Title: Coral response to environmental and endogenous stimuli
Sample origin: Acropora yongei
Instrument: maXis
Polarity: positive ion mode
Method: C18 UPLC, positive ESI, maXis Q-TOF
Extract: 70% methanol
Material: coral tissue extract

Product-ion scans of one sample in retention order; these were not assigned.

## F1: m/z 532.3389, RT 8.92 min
++++ (>70%)	95.051, 104.105, 211.079, 304.228, 430.937, 477.319, 529.370, 530.390, 530.426
+++ (30-70%)	164.080, 183.206, 199.129, 243.945, 331.258, 378.860, 430.834, 467.333, 467.388

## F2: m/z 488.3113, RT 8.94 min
++++ (>70%)	118.084, 200.076, 200.954, 220.122, 226.951, 239.902, 284.991, 292.195, 293.210, 313.284, 329.162, 385.270, 415.246, 471.328, 485.316, 485.821, 486.382
+++ (30-70%)	215.105

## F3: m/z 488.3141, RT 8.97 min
++++ (>70%)	123.044, 189.083, 207.095, 211.093, 216.925, 462.366, 486.491
+++ (30-70%)	149.062, 226.959, 261.143, 277.209, 289.118, 349.179, 353.233, 379.339, 447.248, 449.178, 469.268

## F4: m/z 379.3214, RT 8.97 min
++++ (>70%)	157.101, 159.116
++ (10-30%)	95.085, 109.098, 110.103, 124.114, 135.117, 137.133, 158.105, 158.967, 160.994, 171.112, 185.130, 197.131, 239.165, 250.166, 349.309, 360.217

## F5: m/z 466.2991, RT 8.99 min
++++ (>70%)	463.328, 464.339
+++ (30-70%)	97.101, 133.101, 143.091, 168.070, 261.083, 289.146, 329.242, 341.301, 362.333, 367.221, 409.254, 425.343, 428.375, 444.313, 444.346, 464.380

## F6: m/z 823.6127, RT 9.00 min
++++ (>70%)	393.295
+++ (30-70%)	394.303, 628.553, 646.583
++ (10-30%)	147.118, 184.072, 185.072, 261.218, 291.227, 409.309, 410.301, 420.931, 421.299, 451.354, 552.261, 687.482, 806.566, 821.559

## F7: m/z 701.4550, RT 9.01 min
++++ (>70%)	226.952
+++ (30-70%)	140.041, 221.136, 273.071, 279.192, 294.928, 315.699, 325.250, 331.062, 389.297, 415.875, 416.277, 432.239, 469.374, 585.320, 627.397, 669.443, 699.401

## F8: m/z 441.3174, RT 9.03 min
++++ (>70%)	96.045, 133.098, 192.090, 231.140, 257.234, 331.259
+++ (30-70%)	96.084, 109.058, 138.074, 147.120, 162.135, 173.131, 189.166, 191.106, 239.145, 262.255, 282.287, 392.357

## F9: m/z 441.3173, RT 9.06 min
++++ (>70%)	438.499, 439.506
+++ (30-70%)	149.055, 158.103, 175.114, 187.111, 191.247, 195.096, 199.168, 209.134, 255.127, 267.122, 420.197, 439.264, 439.356
++ (10-30%)	107.082, 285.183, 331.263

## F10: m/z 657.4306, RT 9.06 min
++++ (>70%)	655.449
+++ (30-70%)	109.022, 173.016, 194.131, 200.953, 220.093, 223.150, 263.252, 393.296, 399.260, 422.349, 455.219, 457.344, 459.334, 530.792, 555.409
++ (10-30%)	428.288, 591.438

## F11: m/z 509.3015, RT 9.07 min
++++ (>70%)	441.332
+++ (30-70%)	195.103, 442.331
++ (10-30%)	104.105, 111.079, 199.042, 234.228, 237.155, 239.237, 366.177, 427.276, 443.330, 446.795, 463.318, 466.334, 507.324, 507.362, 509.301

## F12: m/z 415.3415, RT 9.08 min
++++ (>70%)	150.126, 397.345
+++ (30-70%)	107.085, 109.101, 119.082, 123.115, 124.121, 135.117, 157.100, 159.115, 161.103, 175.113, 179.182, 197.130, 201.155, 239.178, 259.241, 380.337

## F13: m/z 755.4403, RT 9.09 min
++++ (>70%)	687.484
++ (10-30%)	184.076, 226.949, 241.162, 245.212, 264.261, 275.239, 300.139, 385.232, 405.262, 439.489, 444.007, 571.390, 677.355, 688.473, 689.509, 693.439, 736.559

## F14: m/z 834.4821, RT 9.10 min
++++ (>70%)	617.484, 649.502
+++ (30-70%)	184.069, 430.913, 618.488, 619.489, 802.483
++ (10-30%)	215.068, 226.958, 265.174, 351.224, 353.973, 509.296, 617.538, 617.722, 650.502, 749.456, 832.604

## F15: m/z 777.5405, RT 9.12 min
++++ (>70%)	184.074
+++ (30-70%)	226.948, 267.077, 294.935, 336.918, 349.251, 375.066, 404.290, 406.313, 427.824, 463.344, 468.293, 645.360, 657.490, 711.405, 757.261, 774.782, 775.499

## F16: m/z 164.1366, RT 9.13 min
++++ (>70%)	135.104
+++ (30-70%)	134.097, 149.118
++ (10-30%)	91.058, 106.063, 106.080, 107.073, 121.079, 121.095, 133.083, 136.108, 146.080, 147.100, 148.117
+ (<10%)	95.075, 120.084, 122.095, 132.084

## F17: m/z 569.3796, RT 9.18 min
++++ (>70%)	226.948
+++ (30-70%)	158.966, 315.194, 567.324
++ (10-30%)	104.109, 113.093, 113.131, 200.953, 267.167, 289.166, 339.178, 396.238, 433.166, 445.274, 461.324, 467.375, 503.419, 529.427

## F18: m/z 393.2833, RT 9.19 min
++++ (>70%)	149.024
+++ (30-70%)	281.173
++ (10-30%)	109.102, 121.028, 124.045, 126.030, 150.025, 167.040, 174.012, 180.980, 195.061, 203.106, 253.192, 282.172, 325.132, 391.255
+ (<10%)	169.039, 226.082

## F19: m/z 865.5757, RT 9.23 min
++++ (>70%)	393.293, 495.296
+++ (30-70%)	394.294, 496.300
++ (10-30%)	393.339, 413.261, 536.316
+ (<10%)	214.113, 225.035, 226.948, 269.102, 395.296, 396.209, 455.336, 473.360, 496.387, 497.307, 523.288

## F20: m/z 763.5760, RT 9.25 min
++++ (>70%)	393.295
+++ (30-70%)	394.296
++ (10-30%)	184.072
+ (<10%)	158.964, 347.293, 367.289, 391.305, 395.301, 413.266, 419.229, 431.303, 488.874, 540.287, 575.778, 583.819, 626.379, 699.430, 761.424

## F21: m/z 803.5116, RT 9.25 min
++++ (>70%)	413.264
++ (10-30%)	226.947, 414.273
+ (<10%)	158.963, 174.932, 184.073, 369.278, 404.952, 408.400, 411.264, 430.906, 433.256, 482.344, 488.887, 568.836, 604.273, 689.345, 713.497

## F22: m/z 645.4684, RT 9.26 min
++++ (>70%)	500.478, 518.492
+++ (30-70%)	501.476, 519.494, 520.498, 547.428, 548.430
++ (10-30%)	149.133, 195.105, 208.173, 226.949, 241.170, 262.249, 263.251, 309.151, 320.126, 525.446, 578.346

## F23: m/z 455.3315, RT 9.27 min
++++ (>70%)	121.059, 165.049, 185.982, 189.010, 190.161, 193.098, 301.135, 453.190
+++ (30-70%)	95.088, 133.067, 133.096, 210.082, 244.856, 262.248, 365.201, 413.258, 452.284, 453.340

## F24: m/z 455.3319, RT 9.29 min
++++ (>70%)	105.067, 189.013, 271.147, 301.135, 395.266, 453.521
+++ (30-70%)	125.057, 149.096, 199.129, 363.306, 413.267, 414.273, 415.282, 417.247, 449.871, 452.516, 453.349, 453.754

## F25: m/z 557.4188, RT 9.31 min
++++ (>70%)	151.145, 173.071, 189.093, 200.944, 216.927, 298.913, 425.337, 492.407, 513.382, 515.409, 523.337
+++ (30-70%)	107.965, 158.963, 220.140, 226.942, 303.150, 487.342, 555.421

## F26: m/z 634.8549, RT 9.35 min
++++ (>70%)	226.950
++ (10-30%)	158.958, 200.954, 227.949, 342.305, 358.050, 366.382, 416.371
+ (<10%)	159.966, 191.104, 195.139, 227.200, 346.152, 433.237, 457.344, 531.357, 566.404, 620.378

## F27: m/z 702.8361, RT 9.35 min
++++ (>70%)	226.949
+++ (30-70%)	362.922, 430.909
++ (10-30%)	153.163, 158.962, 185.040, 294.941, 306.102, 342.091, 343.171, 352.894, 394.299, 483.299, 547.441, 597.377, 607.444, 700.379, 700.458

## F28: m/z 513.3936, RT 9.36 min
++++ (>70%)	158.964, 445.341
+++ (30-70%)	131.091, 172.041, 200.953, 223.156, 226.945, 239.967, 296.306, 335.261, 339.149, 341.326, 447.334, 477.349, 511.336, 511.378
++ (10-30%)	107.967, 493.259

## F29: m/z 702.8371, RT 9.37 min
++++ (>70%)	226.951, 362.926
++ (10-30%)	158.965, 294.942, 315.169, 359.146, 365.872, 383.359, 391.323, 393.288, 394.311, 432.907, 506.366, 529.381, 561.391, 591.293, 698.953, 699.589

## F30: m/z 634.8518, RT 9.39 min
++++ (>70%)	226.950
++ (10-30%)	135.039, 227.951, 229.941, 263.126, 294.939, 301.934, 335.210, 362.849, 362.926, 633.348
+ (<10%)	161.212, 163.110, 181.087, 211.113, 223.130, 360.918, 568.359

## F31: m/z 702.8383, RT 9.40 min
++++ (>70%)	226.951
++ (10-30%)	158.963, 227.955, 294.937, 361.307, 362.926, 500.820, 654.742
+ (<10%)	179.110, 249.151, 291.907, 375.139, 410.278, 425.088, 430.908, 566.903, 569.370, 699.958

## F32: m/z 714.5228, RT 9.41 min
++++ (>70%)	262.253, 516.474
+++ (30-70%)	263.256, 280.261, 517.476, 518.482, 534.483
++ (10-30%)	149.133, 226.951, 233.228, 272.260, 335.261, 377.250, 504.476, 505.493, 519.495, 535.493, 696.534

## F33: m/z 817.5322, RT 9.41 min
++++ (>70%)	431.314, 433.331
+++ (30-70%)	119.075, 184.074, 185.069, 200.947, 226.955, 279.053, 303.104, 309.247, 360.260, 432.310, 447.339, 476.823, 584.845, 759.496, 796.694, 815.561

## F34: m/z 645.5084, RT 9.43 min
++++ (>70%)	502.497, 520.507
+++ (30-70%)	264.268, 503.498, 521.509
++ (10-30%)	233.211, 262.260, 263.255, 280.261, 500.483, 501.487, 504.502, 518.494, 522.518, 577.341, 627.505, 643.446
+ (<10%)	449.187

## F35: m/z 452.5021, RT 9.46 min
++++ (>70%)	121.101, 163.077, 184.891, 201.159, 217.162, 267.115, 368.160, 382.374, 397.341, 450.197
+++ (30-70%)	120.961, 179.028, 213.160, 230.923, 252.881, 257.185, 348.110, 413.331

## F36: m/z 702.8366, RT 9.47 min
++++ (>70%)	226.951
+++ (30-70%)	362.926
++ (10-30%)	111.113, 158.965, 167.071, 193.090, 217.100, 294.938, 335.334, 378.899, 408.281, 430.909, 450.206, 503.339, 559.351, 585.461, 626.435, 641.458

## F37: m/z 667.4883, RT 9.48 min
++++ (>70%)	148.013, 542.491, 543.497
+++ (30-70%)	226.950, 560.502, 561.513, 665.476
++ (10-30%)	140.072, 200.951, 220.224, 294.174, 297.176, 465.272, 545.495, 557.422, 633.422, 649.506, 665.380

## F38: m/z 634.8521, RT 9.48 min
++++ (>70%)	226.951
++ (10-30%)	158.968, 200.954
+ (<10%)	121.030, 150.126, 161.056, 167.066, 181.101, 212.125, 244.970, 279.160, 282.278, 301.220, 321.227, 337.175, 405.341, 422.295, 462.345

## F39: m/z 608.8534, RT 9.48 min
++++ (>70%)	200.952
+++ (30-70%)	226.945, 265.148, 607.309
++ (10-30%)	145.084, 184.073, 192.030, 197.110, 201.957, 205.086, 211.094, 252.880, 255.122, 321.145, 336.927, 354.169, 430.906, 531.364

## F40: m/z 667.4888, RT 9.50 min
++++ (>70%)	148.014, 542.493
+++ (30-70%)	130.001, 200.952, 226.954, 543.494, 560.509, 665.505
++ (10-30%)	249.159, 318.201, 337.094, 367.085, 394.898, 420.925, 540.476, 561.501, 562.497, 630.954

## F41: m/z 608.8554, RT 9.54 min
++++ (>70%)	200.951
++ (10-30%)	169.046, 184.075, 226.949, 255.082, 265.142, 265.958, 299.190, 310.919, 336.925, 343.225, 378.913, 391.309, 417.325, 423.298, 446.900, 491.231, 606.389

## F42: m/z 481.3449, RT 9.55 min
++++ (>70%)	111.008, 121.099, 157.109, 158.971, 162.942, 197.121, 406.289, 414.278, 478.526, 479.411, 479.527
+++ (30-70%)	106.953, 226.945, 237.124, 324.329, 423.324, 433.349, 479.269

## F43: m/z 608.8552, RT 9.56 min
++++ (>70%)	200.951
++ (10-30%)	90.977, 129.053, 158.965, 160.982, 184.077, 280.161, 336.924, 377.243, 391.302, 404.910, 447.368, 481.358, 519.363, 520.390, 540.285, 542.471, 606.925

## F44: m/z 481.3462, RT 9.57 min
++++ (>70%)	217.083, 479.536
+++ (30-70%)	158.963, 159.114, 175.119, 177.061, 184.064, 197.120, 199.987, 200.953, 255.121, 268.184, 350.294, 351.267, 439.357, 440.346, 441.349, 468.323

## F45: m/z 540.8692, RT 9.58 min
++++ (>70%)	200.950
++ (10-30%)	129.986, 151.128, 158.966, 226.948, 241.982, 264.271, 266.976, 267.057, 346.109, 366.185, 378.907, 473.338, 483.260, 509.341, 512.314, 538.270, 539.218

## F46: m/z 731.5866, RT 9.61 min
++++ (>70%)	377.301, 378.307
+++ (30-70%)	150.127, 184.072, 226.950, 466.535, 467.537, 729.517
++ (10-30%)	135.114, 158.963, 231.095, 264.200, 276.268, 277.263, 378.911, 577.926, 618.492, 640.481

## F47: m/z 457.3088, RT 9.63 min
++++ (>70%)	119.082, 152.082, 175.076, 201.096, 215.069, 233.083, 234.077, 239.184, 286.194, 315.234, 371.293, 455.356
+++ (30-70%)	121.104, 200.041, 284.208, 342.248, 381.361, 440.371

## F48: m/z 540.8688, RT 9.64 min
++++ (>70%)	200.951
+++ (30-70%)	499.396
++ (10-30%)	123.039, 123.116, 130.005, 184.889, 198.993, 215.106, 226.949, 231.139, 249.159, 268.296, 340.160, 457.323, 475.320, 539.343
+ (<10%)	227.210, 425.323

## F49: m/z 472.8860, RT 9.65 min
++++ (>70%)	200.952
++ (10-30%)	131.998, 143.084, 158.967, 177.088, 201.124, 201.954, 202.965, 265.954, 273.109, 335.318, 336.927, 378.936, 407.274, 414.272, 417.223, 458.323, 471.198

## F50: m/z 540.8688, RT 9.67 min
++++ (>70%)	200.951
++ (10-30%)	82.010, 129.988, 130.158, 135.002, 147.111, 158.961, 226.946, 266.975, 282.303, 294.927, 336.921, 337.849, 434.169, 467.293, 500.360, 539.340, 540.873

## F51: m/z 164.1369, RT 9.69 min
++++ (>70%)	135.103
+++ (30-70%)	134.097, 149.119
++ (10-30%)	106.063, 108.079, 120.082, 121.083, 122.095, 132.077, 135.127, 136.108, 148.108, 150.122
+ (<10%)	93.055, 119.060, 143.000, 145.088, 149.082

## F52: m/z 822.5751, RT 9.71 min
++++ (>70%)	184.070, 226.950
+++ (30-70%)	291.248, 352.909, 362.912, 417.927, 447.915, 466.532, 538.929, 609.348, 690.433, 724.532, 751.509, 763.840, 807.492, 812.164, 819.586, 820.538

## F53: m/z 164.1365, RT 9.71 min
++++ (>70%)	134.097, 135.102
++ (10-30%)	91.059, 93.071, 107.072, 119.066, 120.079, 121.086, 132.061, 135.852, 136.110, 138.088, 148.112, 150.127
+ (<10%)	122.027, 148.136, 149.118, 162.127

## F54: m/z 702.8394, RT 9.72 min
++++ (>70%)	226.949
++ (10-30%)	294.941, 362.924, 430.913
+ (<10%)	158.962, 169.091, 184.072, 189.051, 227.953, 466.540, 496.433, 498.903, 517.416, 627.581, 634.911, 637.421, 641.421, 700.494

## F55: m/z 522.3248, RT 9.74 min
++++ (>70%)	482.373
+++ (30-70%)	184.891, 200.944, 226.954, 271.105, 347.145, 366.885, 386.169, 386.870, 391.321, 403.209, 404.929, 433.270, 454.794, 465.248, 472.898, 481.358, 490.483

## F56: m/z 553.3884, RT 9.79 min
++++ (>70%)	226.950, 311.290, 404.325
+++ (30-70%)	109.097, 148.003, 158.957, 185.123, 200.950, 227.956, 270.276, 280.897, 336.913, 351.859, 362.924, 393.276, 495.365, 551.373, 551.826

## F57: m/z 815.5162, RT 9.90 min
++++ (>70%)	226.950, 336.928, 362.930, 442.290, 472.895, 501.556
+++ (30-70%)	151.133, 158.960, 184.071, 200.956, 227.960, 319.196, 403.182, 478.255, 609.497, 621.475, 627.189, 685.622

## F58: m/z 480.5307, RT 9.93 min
++++ (>70%)	242.276
+++ (30-70%)	140.144, 175.029, 192.150, 220.881, 226.948, 261.038, 270.309, 301.132, 335.213, 347.256, 437.355, 441.300, 478.301, 478.497
++ (10-30%)	322.056, 345.186, 423.204

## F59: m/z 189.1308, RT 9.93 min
++++ (>70%)	134.096, 149.120
+++ (30-70%)	174.117
++ (10-30%)	90.995, 104.052, 108.900, 117.070, 120.965, 135.097, 162.122, 172.106, 173.102
+ (<10%)	116.045, 122.965, 160.119, 161.166

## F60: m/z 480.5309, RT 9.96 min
++++ (>70%)	104.108, 226.948, 270.309, 404.342, 414.165, 437.327, 478.786
+++ (30-70%)	123.047, 164.075, 256.298, 351.166, 390.787, 411.198, 442.315, 443.295, 476.198, 477.524, 478.586

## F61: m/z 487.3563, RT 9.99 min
++++ (>70%)	455.349
+++ (30-70%)	456.346, 485.350
++ (10-30%)	98.055, 129.986, 132.111, 152.135, 158.961, 200.956, 230.925, 249.148, 268.940, 389.233, 405.963, 457.337, 459.074, 485.265, 485.403

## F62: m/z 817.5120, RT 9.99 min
++++ (>70%)	226.951
+++ (30-70%)	298.144, 306.084, 772.439, 815.518
++ (10-30%)	158.960, 168.173, 300.142, 337.235, 391.912, 393.288, 421.376, 435.352, 518.486, 598.525, 646.396, 665.509, 775.562

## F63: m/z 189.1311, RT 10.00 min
++++ (>70%)	134.096
+++ (30-70%)	135.099
++ (10-30%)	106.075, 106.906, 107.084, 108.906, 119.967, 128.057, 136.031, 149.117, 149.138, 150.130, 159.107, 173.110, 174.127, 175.132
+ (<10%)	133.081, 134.153

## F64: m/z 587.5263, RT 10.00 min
++++ (>70%)	200.950
+++ (30-70%)	129.985, 158.967, 176.986, 190.922, 226.950, 232.188, 297.256, 321.075, 352.880, 385.282, 469.369, 502.355, 517.289, 531.393, 554.382, 584.378, 585.870

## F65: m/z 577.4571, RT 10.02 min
++++ (>70%)	200.950, 226.949
+++ (30-70%)	128.987, 129.986, 145.102, 167.063, 206.126, 243.939, 301.229, 371.164, 378.918, 427.276, 499.440, 521.340, 557.452, 574.421, 574.454, 575.374

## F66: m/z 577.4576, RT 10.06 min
++++ (>70%)	167.064, 226.957, 235.095, 235.916, 317.230, 409.196, 508.395, 574.555, 575.409
+++ (30-70%)	156.114, 171.111, 190.102, 191.072, 200.951, 353.218, 379.935, 420.342, 575.474

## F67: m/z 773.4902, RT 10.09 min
++++ (>70%)	226.952
+++ (30-70%)	430.916
++ (10-30%)	158.967, 294.944, 362.926, 364.945, 770.582, 771.550
+ (<10%)	129.098, 138.028, 227.069, 227.952, 352.249, 366.952, 475.342, 582.895, 619.855, 697.478

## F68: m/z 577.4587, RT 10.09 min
++++ (>70%)	226.954, 575.424, 575.466
+++ (30-70%)	158.969, 167.076, 200.952, 243.928, 244.939, 373.169, 373.238, 380.894, 430.922, 443.447, 458.875, 510.277, 532.180, 546.466, 575.365

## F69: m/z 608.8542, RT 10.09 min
++++ (>70%)	200.953
+++ (30-70%)	574.434
++ (10-30%)	135.003, 184.067, 184.072, 226.953, 227.963, 229.122, 243.940, 309.122, 336.930, 353.176, 445.301, 465.254, 519.344, 571.418, 573.444, 574.472

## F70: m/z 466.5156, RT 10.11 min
++++ (>70%)	107.968, 136.006, 158.973, 188.115, 243.289, 335.179, 407.234, 464.367
+++ (30-70%)	129.987, 158.997, 221.114, 226.946, 245.148, 258.254, 295.165, 390.246, 424.383, 446.382

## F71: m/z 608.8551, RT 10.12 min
++++ (>70%)	200.952, 336.930
++ (10-30%)	226.954, 265.962, 270.978, 333.953, 357.205, 362.934, 404.918, 406.925, 406.965, 430.919, 470.363, 472.910, 571.412, 606.433, 606.476, 606.693

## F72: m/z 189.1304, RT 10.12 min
++++ (>70%)	134.096
++ (10-30%)	106.074, 108.915, 118.062, 131.062, 135.100, 149.120, 150.126, 160.117, 161.114, 173.103, 174.129
+ (<10%)	162.174, 172.112, 175.128

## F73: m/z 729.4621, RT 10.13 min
++++ (>70%)	226.948
+++ (30-70%)	218.921, 362.953, 430.911, 467.568, 601.328, 624.872, 727.465
++ (10-30%)	158.966, 158.999, 174.941, 457.322, 504.330, 570.158, 594.471, 605.816, 650.887, 663.489

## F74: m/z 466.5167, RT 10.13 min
++++ (>70%)	129.983
+++ (30-70%)	107.968, 226.943, 237.108, 390.294, 464.946
++ (10-30%)	214.246, 242.281, 247.175, 295.152, 313.266, 391.206, 393.299, 403.252, 406.175, 407.247, 457.267, 464.256
